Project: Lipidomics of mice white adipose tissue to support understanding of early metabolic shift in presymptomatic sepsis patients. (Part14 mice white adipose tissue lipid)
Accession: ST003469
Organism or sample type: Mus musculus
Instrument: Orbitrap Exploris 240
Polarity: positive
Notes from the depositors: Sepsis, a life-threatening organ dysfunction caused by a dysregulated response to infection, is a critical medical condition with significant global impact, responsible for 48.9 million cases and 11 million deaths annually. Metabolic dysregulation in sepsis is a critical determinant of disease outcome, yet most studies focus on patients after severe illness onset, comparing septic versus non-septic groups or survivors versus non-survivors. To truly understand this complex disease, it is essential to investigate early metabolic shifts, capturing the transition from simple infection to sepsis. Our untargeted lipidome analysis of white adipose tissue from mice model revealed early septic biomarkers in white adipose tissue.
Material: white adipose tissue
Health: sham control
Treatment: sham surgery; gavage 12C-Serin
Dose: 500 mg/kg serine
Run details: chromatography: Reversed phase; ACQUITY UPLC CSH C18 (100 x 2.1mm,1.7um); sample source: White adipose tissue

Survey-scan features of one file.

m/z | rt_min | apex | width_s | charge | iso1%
668.620 | 13.99 | 2.8e5 | 9 | - | -
714.517 | 13.99 | 2.7e5 | 3 | - | -
1241.171 | 13.99 | 2.6e5 | 3 | - | -
998.288 | 13.99 | 2.2e5 | 5 | - | -
701.521 | 13.99 | 1.7e5 | 5 | - | -
685.436 | 14.00 | 1.1e6 | 25 | - | -
1068.367 | 14.00 | 1.0e6 | 3 | 1 | 100
774.661 | 14.00 | 7.4e5 | 5 | 1 | 48
1082.368 | 14.00 | 6.9e5 | 3 | 1 | 91
723.556 | 14.00 | 6.7e5 | 3 | 1 | 55
1081.361 | 14.00 | 5.5e5 | 3 | - | -
760.645 | 14.00 | 5.2e5 | 4 | - | -
818.225 | 14.00 | 4.8e5 | 3 | 1 | 76
1445.256 | 14.00 | 3.9e5 | 11 | 1 | 43
740.529 | 14.00 | 2.8e5 | 2 | - | -
1391.191 | 14.00 | 2.0e5 | 4 | - | -
732.546 | 14.00 | 1.2e5 | 9 | - | -
1056.276 | 14.01 | 1.3e6 | 3 | 1 | 105
701.409 | 14.01 | 5.4e5 | 22 | - | -
746.630 | 14.01 | 4.9e5 | 3 | 1 | 50
624.236 | 14.01 | 3.9e5 | 45 | - | -
1112.339 | 14.01 | 3.7e5 | 3 | 1 | 97
605.512 | 14.01 | 3.3e5 | 3 | - | -
658.511 | 14.01 | 1.7e5 | 6 | - | -
327.201 | 14.01 | 1.5e5 | 11 | - | -
799.587 | 14.01 | 1.2e5 | 4 | - | -
1399.995 | 14.02 | 1.3e5 | 9 | - | -
628.551 | 14.03 | 1.4e6 | 7 | 1 | 40
684.613 | 14.03 | 6.3e5 | 7 | 1 | 38
633.507 | 14.03 | 5.9e5 | 7 | 1 | 44
670.597 | 14.03 | 3.3e5 | 7 | 1 | 47
760.222 | 14.03 | 2.0e5 | 8 | - | -
690.501 | 14.03 | 1.3e5 | 8 | - | -
245.100 | 14.03 | 1.2e5 | 11 | - | -
704.583 | 14.04 | 3.9e5 | 3 | 1 | 51
649.480 | 14.04 | 3.2e5 | 7 | 1 | 49
814.678 | 14.04 | 2.0e5 | 3 | - | -
569.433 | 14.04 | 1.9e5 | 11 | - | -
1084.667 | 14.04 | 1.7e5 | 5 | - | -
1081.238 | 14.04 | 1.6e5 | 3 | - | -
